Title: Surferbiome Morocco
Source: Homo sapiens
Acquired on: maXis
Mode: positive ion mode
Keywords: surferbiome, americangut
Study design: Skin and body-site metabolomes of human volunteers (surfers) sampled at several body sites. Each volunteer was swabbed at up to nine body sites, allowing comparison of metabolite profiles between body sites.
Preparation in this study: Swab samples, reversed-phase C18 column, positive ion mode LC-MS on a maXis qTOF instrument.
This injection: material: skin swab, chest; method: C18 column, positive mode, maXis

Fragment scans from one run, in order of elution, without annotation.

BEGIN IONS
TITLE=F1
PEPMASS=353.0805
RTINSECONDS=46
119.8753 30
174.9115 49
180.9944 33
189.8970 32
237.0157 37
246.9098 35
247.8697 30
251.8634 31
276.8891 32
277.8757 31
306.8665 38
314.8855 41
328.9223 31
330.8901 41
332.2112 44
335.3599 47
351.2099 49
353.0786 100
END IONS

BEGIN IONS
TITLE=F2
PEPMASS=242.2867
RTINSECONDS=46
98.9565 8
105.0370 7
106.0395 6
125.0622 8
159.9714 13
163.0070 6
172.8617 6
174.8694 6
177.9880 6
184.8983 10
208.8918 7
209.0096 7
213.9294 7
224.0063 7
228.8610 6
230.9497 7
236.8888 6
242.2871 100
END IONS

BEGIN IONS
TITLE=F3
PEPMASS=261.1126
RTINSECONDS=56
105.0387 10
127.0821 9
138.0612 11
145.0494 11
155.0757 10
158.9764 8
171.0551 9
177.9584 9
179.0526 11
205.0794 11
209.1547 9
227.1349 10
233.0842 10
243.0393 9
243.0950 10
243.1283 9
251.0814 11
261.1097 100
END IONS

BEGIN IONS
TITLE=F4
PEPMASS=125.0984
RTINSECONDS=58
84.0442 17
89.0703 22
93.0325 22
107.0653 24
107.0868 34
125.0992 100
END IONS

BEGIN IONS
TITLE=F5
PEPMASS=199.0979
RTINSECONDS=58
97.0261 35
113.0985 35
114.0982 39
123.0827 33
125.0977 36
139.0909 37
140.0529 60
146.0278 35
157.0125 37
163.0771 63
171.0655 35
176.0252 34
176.9745 64
181.0563 45
181.0909 42
183.1043 69
187.1538 34
199.0952 100
END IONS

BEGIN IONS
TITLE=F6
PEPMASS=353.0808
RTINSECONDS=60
99.0810 26
114.0925 34
119.1037 32
157.0797 26
168.1014 33
182.0546 26
183.1039 40
184.1014 32
213.1302 25
221.0820 28
232.0563 29
262.0977 29
268.0819 30
269.0233 30
270.9897 27
279.0461 34
301.1128 31
353.0806 100
END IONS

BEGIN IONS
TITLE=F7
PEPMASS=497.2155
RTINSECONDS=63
156.0748 6
161.0962 6
185.0804 19
187.2272 6
209.0914 7
211.0605 7
226.0785 6
253.1088 6
283.1589 6
295.0760 7
313.0535 6
321.1335 7
337.1068 100
337.1856 7
338.1080 26
365.1352 9
366.1361 6
413.0809 6
END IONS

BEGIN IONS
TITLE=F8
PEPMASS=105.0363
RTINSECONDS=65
78.0415 11
81.0357 9
84.9598 5
105.0370 100
END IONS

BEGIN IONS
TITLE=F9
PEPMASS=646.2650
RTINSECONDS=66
124.0507 23
147.8304 18
149.0635 100
150.0692 41
294.1009 18
314.2758 18
314.9669 16
315.1261 83
316.1285 35
332.1506 62
333.0344 16
333.1541 43
334.1613 21
337.1056 76
355.0172 19
414.0156 19
449.5347 16
527.1097 17
END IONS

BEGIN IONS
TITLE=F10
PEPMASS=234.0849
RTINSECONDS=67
100.1148 57
119.0932 55
135.0834 43
139.0349 45
148.9565 48
154.0603 52
157.0303 48
167.0880 47
173.0867 44
183.0650 45
189.9246 46
199.0949 54
199.1397 46
201.1138 43
214.0722 50
214.1042 52
221.0827 50
234.0871 100
END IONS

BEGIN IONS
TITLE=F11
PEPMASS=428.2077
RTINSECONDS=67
88.1107 9
114.0934 100
115.0967 12
117.1058 9
149.0610 18
173.1259 11
190.1740 10
211.0995 10
213.0438 9
223.0911 15
225.1195 9
226.1158 9
234.0719 10
255.1075 9
267.1572 9
282.0635 10
315.1347 11
383.1148 9
END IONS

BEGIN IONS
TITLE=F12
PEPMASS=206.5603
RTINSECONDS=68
85.0697 41
105.0367 35
112.0882 42
138.1010 35
146.0636 36
147.1133 35
151.0769 66
171.0722 40
172.0707 34
185.0767 37
187.0932 37
188.0750 100
188.1097 60
189.0909 34
191.1041 35
195.0498 38
196.0781 38
204.0560 46
END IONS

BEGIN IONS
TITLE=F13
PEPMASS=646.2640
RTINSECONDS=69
105.0335 9
149.0634 100
150.0728 20
205.0482 10
223.0582 9
229.8785 9
245.8801 8
315.1256 22
316.1241 11
329.1422 8
331.1033 8
332.1548 21
337.1051 16
351.1248 9
435.0409 11
485.1479 8
518.1522 10
521.1021 10
END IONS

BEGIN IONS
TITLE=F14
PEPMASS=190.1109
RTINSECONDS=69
93.0731 59
100.0809 67
113.9670 46
125.0985 41
127.0730 52
137.0563 40
144.1460 52
147.0362 61
150.9743 38
153.0796 42
155.0708 98
155.1055 30
164.0390 48
167.9847 73
171.1084 53
173.0822 100
173.1239 43
187.1784 45
END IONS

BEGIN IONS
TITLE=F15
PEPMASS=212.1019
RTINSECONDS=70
99.0415 5
100.0172 4
105.0367 43
110.0394 4
125.0609 4
128.8992 4
140.0843 4
149.0623 100
150.0663 16
151.0397 4
153.0650 4
153.0894 7
155.1128 4
165.0558 4
172.0862 4
190.0092 4
195.0686 4
196.1130 4
END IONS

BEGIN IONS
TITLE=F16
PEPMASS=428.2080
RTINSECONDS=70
105.0367 10
114.0928 100
116.0775 9
123.1136 10
149.0613 24
150.0938 12
183.1050 10
191.0628 10
210.1202 10
214.1183 10
225.1086 12
253.0697 10
267.1145 14
268.0952 10
323.0791 10
342.1095 9
369.1130 12
409.0911 9
END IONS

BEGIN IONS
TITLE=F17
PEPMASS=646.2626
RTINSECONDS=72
105.0391 11
134.1607 8
136.8216 8
149.0620 100
237.9991 9
243.0456 8
246.9817 9
249.0447 8
315.1283 33
316.1258 26
317.1364 8
332.1513 16
337.1043 23
365.1179 8
453.1408 10
455.1233 12
470.1386 8
637.1169 8
END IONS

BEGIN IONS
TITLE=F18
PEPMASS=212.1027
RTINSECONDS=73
103.0417 3
105.0356 35
107.0696 3
109.8957 2
113.0627 3
123.0453 4
123.0796 4
125.0622 3
149.0629 100
150.0665 11
150.0988 3
165.0559 4
167.0806 3
177.0551 4
180.0597 3
195.0680 3
195.1043 4
195.1214 5
END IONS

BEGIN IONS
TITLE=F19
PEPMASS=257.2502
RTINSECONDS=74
89.0624 18
97.1050 20
105.0369 66
150.1426 18
160.9880 18
163.0789 100
164.0874 20
165.0871 18
177.0686 21
181.0880 20
185.1687 20
195.0524 20
211.1041 19
239.1297 43
239.1536 33
245.0331 21
248.0871 32
257.2493 50
END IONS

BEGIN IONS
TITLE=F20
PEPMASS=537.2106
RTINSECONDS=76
117.0712 10
206.0628 11
221.0646 13
223.0551 10
225.1126 13
255.0183 10
283.0454 16
293.2387 11
325.1261 11
337.1057 100
338.1096 14
339.1123 12
349.2015 12
365.1329 33
375.1757 14
417.0581 10
484.0494 11
535.1719 11
END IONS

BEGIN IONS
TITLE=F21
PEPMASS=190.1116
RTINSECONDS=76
95.0896 47
105.0367 50
105.9801 51
107.0880 48
109.0677 51
111.0845 57
127.0776 59
135.0832 84
137.0937 53
144.0028 65
155.0730 53
156.0923 59
160.0284 59
167.9779 100
171.0994 49
172.1202 60
173.0807 55
176.9865 55
END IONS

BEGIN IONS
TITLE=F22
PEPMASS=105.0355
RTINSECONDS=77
76.0678 10
84.9596 8
90.0202 14
101.0256 15
105.0355 100
END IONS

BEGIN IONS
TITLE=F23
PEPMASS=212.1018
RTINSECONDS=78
95.0515 4
101.0675 4
103.9232 4
105.0349 25
106.0405 7
110.1060 4
118.0496 4
149.0617 100
149.0938 8
150.0663 14
153.0868 5
165.0587 4
170.9952 3
192.1027 5
195.1203 4
200.0716 5
203.0688 3
212.1004 6
END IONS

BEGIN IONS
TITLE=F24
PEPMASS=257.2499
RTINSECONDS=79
97.0652 42
105.0358 80
113.8480 28
114.1006 22
117.0969 23
123.0804 22
158.1253 24
163.0780 58
167.0516 22
167.0696 23
167.1158 23
179.0737 22
197.1135 24
199.8917 25
223.1500 28
224.1458 24
239.1537 38
257.2500 100
END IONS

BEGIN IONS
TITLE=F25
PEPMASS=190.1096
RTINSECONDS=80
111.0510 61
111.0803 55
115.0774 51
120.9397 40
125.0933 43
127.9935 40
131.0863 41
138.0730 42
155.0791 58
158.1155 39
166.9827 40
167.9795 39
169.0644 59
170.9772 44
171.1280 50
173.0851 37
179.0766 45
190.1114 100
END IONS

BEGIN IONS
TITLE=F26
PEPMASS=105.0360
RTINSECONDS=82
77.0457 30
84.9597 25
85.9667 28
105.0365 100
END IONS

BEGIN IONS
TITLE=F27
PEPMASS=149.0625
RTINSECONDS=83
78.9360 1
81.0695 2
84.9615 1
88.8809 3
91.0548 3
92.0038 4
98.9841 3
105.0356 18
105.1223 1
106.0394 1
106.8967 2
113.0583 4
114.0666 2
120.1082 4
121.0249 2
126.0288 1
132.0758 3
149.0626 100
END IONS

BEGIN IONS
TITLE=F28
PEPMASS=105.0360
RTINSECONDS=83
85.3191 3
105.0362 100
END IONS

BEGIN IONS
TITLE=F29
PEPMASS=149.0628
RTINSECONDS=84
86.0792 1
87.0873 2
89.9468 2
105.0365 15
106.0365 5
110.9777 2
125.1022 2
129.0369 3
130.0120 3
132.0097 3
132.0645 4
133.0669 1
133.1770 3
134.0157 2
149.0622 100
END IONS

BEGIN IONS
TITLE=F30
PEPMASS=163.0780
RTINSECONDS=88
97.9958 17
99.0830 22
105.0347 78
116.9658 18
118.0669 16
120.9659 17
121.9912 23
122.0571 21
129.0143 18
129.1001 22
139.0346 23
140.0560 19
141.9823 22
144.0600 22
145.0877 36
146.0999 27
148.0478 16
163.0793 100
END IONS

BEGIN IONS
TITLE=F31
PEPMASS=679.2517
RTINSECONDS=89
137.0611 4
145.0542 4
149.0616 8
163.0790 10
164.0782 6
334.1484 4
337.1062 62
338.1096 12
338.1710 4
339.1127 5
365.1375 100
365.8358 4
366.1415 21
367.1472 5
379.0783 4
424.1883 3
530.1847 4
583.2028 3
END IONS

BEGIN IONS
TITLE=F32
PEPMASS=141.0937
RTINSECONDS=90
95.0550 25
97.0685 100
98.9624 24
113.0626 22
118.0324 25
118.9607 20
118.9824 19
121.9803 38
123.0430 27
123.0807 45
125.1022 21
127.0552 28
141.0931 63
END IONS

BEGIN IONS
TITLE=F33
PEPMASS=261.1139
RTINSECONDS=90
98.9881 77
124.0859 74
139.0768 68
167.9573 71
179.0153 66
181.1199 100
188.0060 79
207.0998 69
209.1488 99
209.1655 71
209.1991 83
225.1151 71
227.1331 68
227.1649 77
233.9560 68
242.0857 78
242.1723 77
247.0502 76
END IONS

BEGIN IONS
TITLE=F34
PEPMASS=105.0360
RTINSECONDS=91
92.9098 6
95.0547 17
105.0363 100
END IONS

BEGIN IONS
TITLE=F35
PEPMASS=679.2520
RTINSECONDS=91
149.0531 7
163.0803 8
177.0498 6
214.9362 6
268.0266 7
271.2352 7
301.9516 9
332.1520 7
337.1078 95
337.1665 7
338.1098 20
339.1062 7
356.3621 9
359.1632 7
365.1382 100
366.1420 52
366.1863 8
367.2094 6
END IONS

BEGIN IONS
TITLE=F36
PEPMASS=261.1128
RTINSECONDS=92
101.0635 26
128.9893 21
141.1071 20
147.0842 22
149.0968 23
157.0822 20
167.0670 19
170.0944 24
177.0948 29
179.1083 19
189.0976 20
193.0571 29
227.1317 22
241.1554 24
243.1289 24
245.1042 19
251.0434 19
261.1144 100
END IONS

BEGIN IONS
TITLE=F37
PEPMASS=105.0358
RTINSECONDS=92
84.3615 24
96.9751 29
105.0357 100
END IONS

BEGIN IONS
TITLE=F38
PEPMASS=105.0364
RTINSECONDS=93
103.0536 21
105.0367 100
END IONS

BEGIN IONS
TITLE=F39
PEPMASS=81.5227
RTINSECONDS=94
79.0202 100
END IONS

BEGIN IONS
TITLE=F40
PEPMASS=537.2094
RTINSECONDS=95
175.0875 7
219.1005 8
223.0956 12
236.0616 6
261.0659 7
265.0346 7
283.0854 7
308.1176 7
315.1498 7
316.1316 6
323.1183 7
334.2029 7
337.1058 100
337.1654 7
338.1130 20
365.1357 10
402.1690 6
517.0755 6
END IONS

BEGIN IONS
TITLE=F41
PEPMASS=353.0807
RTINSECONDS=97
137.0517 18
144.1410 26
154.9816 21
172.9921 21
181.0957 22
185.0743 23
189.0922 19
193.0240 25
207.0339 31
235.2071 21
256.1494 21
261.0883 23
278.0808 21
320.0667 22
328.0824 25
329.2067 18
351.2194 23
353.0793 100
END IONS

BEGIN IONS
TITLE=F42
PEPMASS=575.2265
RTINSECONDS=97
105.0326 14
163.0778 16
210.0768 16
225.0753 15
251.0749 14
261.1117 22
262.1146 27
299.0950 14
299.1465 14
301.0750 15
315.1214 14
337.1081 100
338.0110 15
365.1358 97
366.1407 16
377.1068 14
424.1144 16
533.6962 17
END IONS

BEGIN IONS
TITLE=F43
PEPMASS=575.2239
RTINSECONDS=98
225.1237 7
234.0824 9
240.0393 8
241.0567 8
261.1107 45
274.1995 7
280.9788 8
291.0910 9
313.0956 9
317.1218 7
335.8947 7
337.1080 100
337.1576 16
338.1086 19
354.0955 10
365.1388 66
366.1374 9
568.1060 9
END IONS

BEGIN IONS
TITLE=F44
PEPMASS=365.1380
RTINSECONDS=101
105.0306 7
111.0090 6
127.0372 6
167.0737 10
185.0838 10
221.1176 8
225.1201 6
259.0720 6
263.0997 6
271.0913 7
283.0820 6
298.0955 6
300.1342 7
301.0820 6
317.1927 6
337.6896 6
363.1716 6
365.1390 100
END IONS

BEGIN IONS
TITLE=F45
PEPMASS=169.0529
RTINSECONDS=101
76.9843 16
96.0885 22
97.0711 16
109.0656 16
111.0081 15
111.0488 15
112.0818 16
121.9736 14
123.0850 17
127.0439 19
141.0556 45
141.0930 17
142.0675 19
146.0398 21
151.0794 17
152.1120 16
167.1056 18
169.0540 100
END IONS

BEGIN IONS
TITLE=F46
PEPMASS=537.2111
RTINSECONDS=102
137.0564 8
149.0618 11
167.1184 9
178.9966 8
181.0557 10
190.1461 9
225.1112 49
241.1031 10
279.1194 8
281.0956 8
285.0755 8
301.0247 8
325.3338 9
337.1057 100
337.1558 10
338.1106 36
342.0910 9
365.1310 11
END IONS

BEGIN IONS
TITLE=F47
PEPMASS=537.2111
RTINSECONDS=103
133.1242 7
184.0666 7
225.1099 19
243.0540 7
249.1104 7
273.0521 7
284.1266 7
314.0534 7
318.1317 8
329.1299 8
335.0175 7
337.0107 9
337.1082 100
337.1859 10
338.1107 18
339.1103 10
355.0990 7
381.1052 8
END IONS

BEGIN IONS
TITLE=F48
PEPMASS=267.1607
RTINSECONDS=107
100.0490 54
102.0653 44
166.0973 61
167.1134 55
171.1019 45
181.0886 45
183.0996 49
185.0766 44
192.1111 50
209.1236 83
213.0869 51
215.1172 50
218.0513 54
221.1177 50
226.1444 62
231.0648 46
231.1399 100
255.1262 45
END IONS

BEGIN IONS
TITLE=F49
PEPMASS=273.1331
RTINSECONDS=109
129.0798 43
135.0854 46
149.0626 86
150.0304 43
150.1497 48
153.0574 45
167.1236 42
170.0842 44
173.0864 58
181.0571 45
203.1058 45
213.1011 41
215.1356 44
221.1147 48
245.0889 56
251.1444 46
257.1379 63
273.1329 100
END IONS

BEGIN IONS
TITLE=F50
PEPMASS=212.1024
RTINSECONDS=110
86.1049 6
105.0348 35
107.0879 4
127.0439 5
135.1293 5
144.9512 4
147.9955 6
148.1106 4
149.0617 100
150.0664 27
153.0918 12
159.1142 5
160.0886 5
167.0733 5
181.1305 5
190.0694 5
195.0676 4
195.1188 7
END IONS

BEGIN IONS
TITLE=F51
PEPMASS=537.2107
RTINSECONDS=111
155.0758 5
181.0906 5
185.1226 5
225.1138 14
239.0582 5
259.0594 5
261.1196 5
265.1417 5
298.0649 5
303.1346 5
320.0778 5
323.1436 6
336.1393 5
337.1076 100
337.3984 5
338.1098 31
351.0726 5
395.1759 6
END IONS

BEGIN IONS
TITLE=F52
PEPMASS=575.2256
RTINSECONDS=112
227.0932 18
228.0975 15
233.0780 25
261.1128 30
285.1704 15
315.1286 16
327.0428 17
331.1718 16
334.1412 15
336.2739 16
337.1068 100
338.1189 23
365.1396 72
366.1414 52
367.1456 27
370.1065 15
416.1349 19
423.1490 17
END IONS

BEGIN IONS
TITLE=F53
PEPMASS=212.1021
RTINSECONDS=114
83.0900 4
84.9632 5
92.0628 4
105.0366 32
105.0548 4
106.0388 10
107.0887 5
109.0681 4
124.0458 4
125.0594 4
149.0626 100
150.0669 11
153.0950 6
167.0738 9
181.0411 5
183.0751 4
195.0173 4
195.1017 8
END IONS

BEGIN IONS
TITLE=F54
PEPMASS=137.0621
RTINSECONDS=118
111.0824 11
115.0497 14
122.0352 10
124.8800 3
137.0639 100
END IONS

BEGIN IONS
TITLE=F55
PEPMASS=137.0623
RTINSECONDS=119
80.9497 8
87.9575 13
88.1030 6
94.0453 14
109.0656 26
118.0777 17
124.0527 14
134.0639 14
137.0617 100
END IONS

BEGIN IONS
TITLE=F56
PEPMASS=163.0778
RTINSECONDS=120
79.0614 22
81.0749 21
91.0549 21
105.0359 82
105.0673 21
115.0518 22
116.9572 18
126.0668 21
127.0418 22
130.0301 22
135.0531 25
140.0467 23
141.0506 20
145.0806 26
147.1036 24
148.1035 21
152.0631 31
163.0789 100
END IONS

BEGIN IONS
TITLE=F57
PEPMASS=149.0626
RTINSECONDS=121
76.0384 2
91.0567 2
97.9898 5
103.9719 1
105.0359 17
105.9698 2
106.0373 5
113.0667 3
113.0900 2
113.9669 2
123.0826 2
130.1025 1
138.0332 2
139.0322 3
149.0623 100
END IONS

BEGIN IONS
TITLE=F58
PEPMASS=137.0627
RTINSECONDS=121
91.0567 6
91.1117 6
94.0409 5
105.9329 5
109.0697 5
122.0414 13
123.0400 6
137.0620 100
END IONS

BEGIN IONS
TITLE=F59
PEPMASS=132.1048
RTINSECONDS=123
85.9685 7
86.0994 50
87.1002 7
105.0733 15
109.0427 15
113.0625 12
113.9668 10
115.0815 10
119.0582 17
132.1050 100
END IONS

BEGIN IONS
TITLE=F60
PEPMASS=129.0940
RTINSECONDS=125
81.0373 12
82.0695 20
83.0897 22
84.0960 35
105.0387 22
111.0488 18
111.0823 72
112.0842 27
129.0939 100
END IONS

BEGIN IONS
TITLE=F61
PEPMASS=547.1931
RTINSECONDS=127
133.1012 8
163.0787 19
164.0840 7
172.1383 8
184.0691 8
187.0998 14
212.0521 7
219.0356 7
232.0987 8
233.0822 16
234.0853 9
283.1549 8
294.9497 7
337.1071 100
338.1109 23
343.1557 11
365.1412 12
415.1745 10
END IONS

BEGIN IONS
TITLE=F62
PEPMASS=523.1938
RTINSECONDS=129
132.1031 5
181.0528 5
195.1383 5
209.0818 15
251.1251 12
264.0935 5
283.1513 9
309.1405 5
327.1791 6
332.0982 5
337.1074 100
337.1553 6
337.1609 7
338.1109 16
338.1717 5
339.8003 5
365.1487 6
391.1391 5
END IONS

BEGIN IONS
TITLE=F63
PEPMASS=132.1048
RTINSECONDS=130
78.8724 17
86.0973 64
87.1002 27
88.0489 12
91.0112 16
113.0616 17
113.9647 11
114.0645 12
115.0749 14
132.1034 100
END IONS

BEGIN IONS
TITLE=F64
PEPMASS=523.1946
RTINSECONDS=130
179.0631 4
180.0860 4
209.0827 11
241.1524 5
251.1265 8
267.1244 6
272.0904 4
281.1434 5
283.1566 4
284.1163 4
321.1024 4
337.1075 100
338.1096 22
339.1111 5
347.1668 4
365.1312 7
366.1462 6
436.8624 4
END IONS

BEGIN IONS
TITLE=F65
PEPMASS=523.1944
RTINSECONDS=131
153.0992 4
188.1314 5
189.0486 6
208.0937 5
208.7911 5
209.0830 19
237.1104 4
279.1335 4
307.1032 6
323.1434 4
337.1069 100
338.1114 24
339.1142 6
339.1431 6
364.1270 4
366.1497 6
401.0895 4
520.2102 4
END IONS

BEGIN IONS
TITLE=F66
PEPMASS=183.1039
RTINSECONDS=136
79.0560 18
93.0688 18
97.0651 15
97.9937 17
99.0473 16
113.0519 17
123.0825 18
124.0459 17
130.0503 14
137.0985 18
139.0518 17
141.0976 16
141.9642 15
153.0628 14
159.9711 27
165.0927 17
166.1253 15
183.1054 100
END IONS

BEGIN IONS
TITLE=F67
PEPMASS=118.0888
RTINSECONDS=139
100.0809 24
101.0357 19
118.0891 100
END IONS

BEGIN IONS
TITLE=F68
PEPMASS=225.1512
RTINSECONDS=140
93.0710 29
109.0653 24
122.8602 23
123.0844 38
123.1173 42
143.1145 32
147.1303 25
149.1005 40
154.0972 46
155.0706 73
169.1317 27
181.0510 100
191.1417 24
206.0707 31
207.1029 51
207.1437 68
209.0846 28
223.0969 26
END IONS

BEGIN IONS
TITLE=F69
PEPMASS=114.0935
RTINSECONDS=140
81.0589 8
95.0878 13
96.0907 11
97.0282 10
97.0664 10
114.0944 100
END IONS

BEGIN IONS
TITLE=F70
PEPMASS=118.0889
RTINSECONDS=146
100.0731 18
118.0901 100
END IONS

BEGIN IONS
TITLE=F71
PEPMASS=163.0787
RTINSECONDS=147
81.0696 25
87.8626 15
93.0767 25
103.0579 19
105.0352 81
106.0395 21
123.1203 19
128.0566 21
130.0461 20
131.0545 17
133.0795 24
139.0488 4
139.9857 14
145.0161 7
145.0640 14
160.0587 20
163.0773 100
END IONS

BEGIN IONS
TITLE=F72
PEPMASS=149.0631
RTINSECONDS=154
74.9589 3
82.0750 3
82.0894 3
82.9145 3
85.1045 3
91.0587 3
93.0736 2
105.0351 30
105.9166 4
106.0415 3
111.0389 4
121.0665 2
121.1005 3
131.0862 2
136.9936 3
143.0049 3
144.9896 2
149.0626 100
END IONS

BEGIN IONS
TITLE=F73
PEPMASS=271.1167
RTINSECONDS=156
99.0811 21
114.1049 20
149.0616 27
157.1222 23
159.0833 20
167.1057 19
173.0969 24
177.0982 20
183.0820 21
189.1325 18
213.1131 20
219.1033 34
235.1358 30
237.1156 24
253.1457 36
253.1849 23
255.1268 26
271.1142 100
END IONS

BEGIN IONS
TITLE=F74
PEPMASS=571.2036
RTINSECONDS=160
137.0936 6
181.0526 100
181.0912 9
182.0564 11
189.0902 10
199.0664 9
201.0909 10
219.1033 26
220.1098 6
227.0935 11
237.1152 17
239.0980 7
243.1234 7
281.1822 7
325.0948 11
337.1104 10
343.1025 17
369.2257 8
END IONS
